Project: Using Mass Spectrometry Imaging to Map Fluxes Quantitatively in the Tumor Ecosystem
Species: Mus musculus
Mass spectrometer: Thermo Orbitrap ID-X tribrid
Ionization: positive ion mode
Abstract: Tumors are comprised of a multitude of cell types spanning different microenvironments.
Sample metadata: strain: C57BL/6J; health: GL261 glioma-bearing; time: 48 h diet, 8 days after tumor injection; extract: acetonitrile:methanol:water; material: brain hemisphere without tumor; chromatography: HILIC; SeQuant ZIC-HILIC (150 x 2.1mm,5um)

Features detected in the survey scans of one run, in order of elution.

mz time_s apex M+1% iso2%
183.101 111 5.1e3 - -
171.029 113 6.8e4 - -
136.062 113 6.1e4 - -
657.235 113 4.2e4 - -
186.124 113 4.1e4 - -
550.629 113 2.0e4 - -
127.073 113 1.8e4 - -
193.108 113 1.6e4 - -
116.071 113 1.4e4 - -
83.060 113 1.3e4 - -
88.112 113 1.1e4 - -
257.150 113 6.9e3 - -
78.009 113 4.7e3 - -
163.133 113 3.7e3 - -
127.039 113 3.3e3 - -
260.185 114 4.8e4 - -
184.096 114 4.7e4 - -
194.084 114 2.8e4 - -
257.197 114 2.2e4 - -
243.181 114 1.5e4 - -
190.107 114 9.7e3 - -
414.333 114 9.6e3 - -
243.145 114 7.2e3 - -
212.092 116 4.8e4 - -
132.102 116 5.5e3 - -
202.105 118 2.8e4 - -
90.055 118 2.8e4 - -
172.108 118 8.4e3 - -
151.087 118 4.0e3 - -
365.207 118 3.7e3 - -
152.107 118 2.4e3 - -
220.113 120 5.7e4 16 27
242.100 120 5.6e4 8 -
318.135 120 2.3e4 - -
324.092 120 1.6e4 - -
181.064 120 9.9e3 - -
121.086 120 9.2e3 - -
220.109 120 8.6e3 - -
112.050 120 7.8e3 - -
246.114 120 7.8e3 - -
317.139 120 6.4e3 - -
107.060 120 5.6e3 - -
125.071 120 5.5e3 - -
229.166 120 5.1e3 - -
205.118 120 4.7e3 - -
172.116 120 4.5e3 - -
112.076 120 3.5e3 - -
150.055 120 3.5e3 - -
730.575 120 3.4e3 - -
191.091 120 2.9e3 - -
313.175 120 2.7e3 - -
107.070 120 2.6e3 - -
119.060 120 2.5e3 - -
101.071 120 2.4e3 - -
136.062 122 6.7e4 6 -
89.060 122 9.4e3 - -
118.086 122 9.3e3 - -
193.143 122 8.4e3 - -
311.127 122 6.9e3 - -
86.096 122 5.7e3 - -
261.232 122 4.2e3 - -
323.095 122 4.1e3 - -
402.069 122 3.7e3 - -
452.394 122 2.9e3 - -
169.086 122 2.4e3 - -
127.073 123 2.9e4 - -
141.066 123 1.3e4 - -
145.134 123 9.1e3 - -
838.562 123 4.8e3 - -
175.108 123 4.6e3 - -
363.310 123 3.4e3 - -
319.284 123 3.2e3 - -
129.066 123 2.3e3 - -
246.165 125 1.3e4 - -
171.074 125 1.3e4 - -
133.063 125 1.1e4 - -
302.196 125 7.0e3 - -
403.232 125 6.3e3 - -
298.114 125 4.6e3 - -
163.075 125 4.2e3 - -
660.487 125 3.9e3 - -
152.056 125 3.8e3 - -
149.060 125 3.7e3 - -
356.279 125 3.5e3 - -
489.361 125 2.6e3 - -
103.955 125 2.5e3 - -
252.109 127 2.0e4 - -
162.076 127 1.2e4 - -
83.060 127 9.7e3 - -
90.091 127 9.5e3 - -
123.080 127 7.2e3 - -
304.212 127 6.6e3 - -
763.603 127 6.4e3 - -
103.075 127 6.4e3 - -
151.096 127 6.0e3 - -
132.102 127 6.0e3 - -
111.055 127 5.6e3 - -
512.416 127 4.7e3 - -
128.071 127 4.3e3 - -
114.055 127 4.2e3 - -
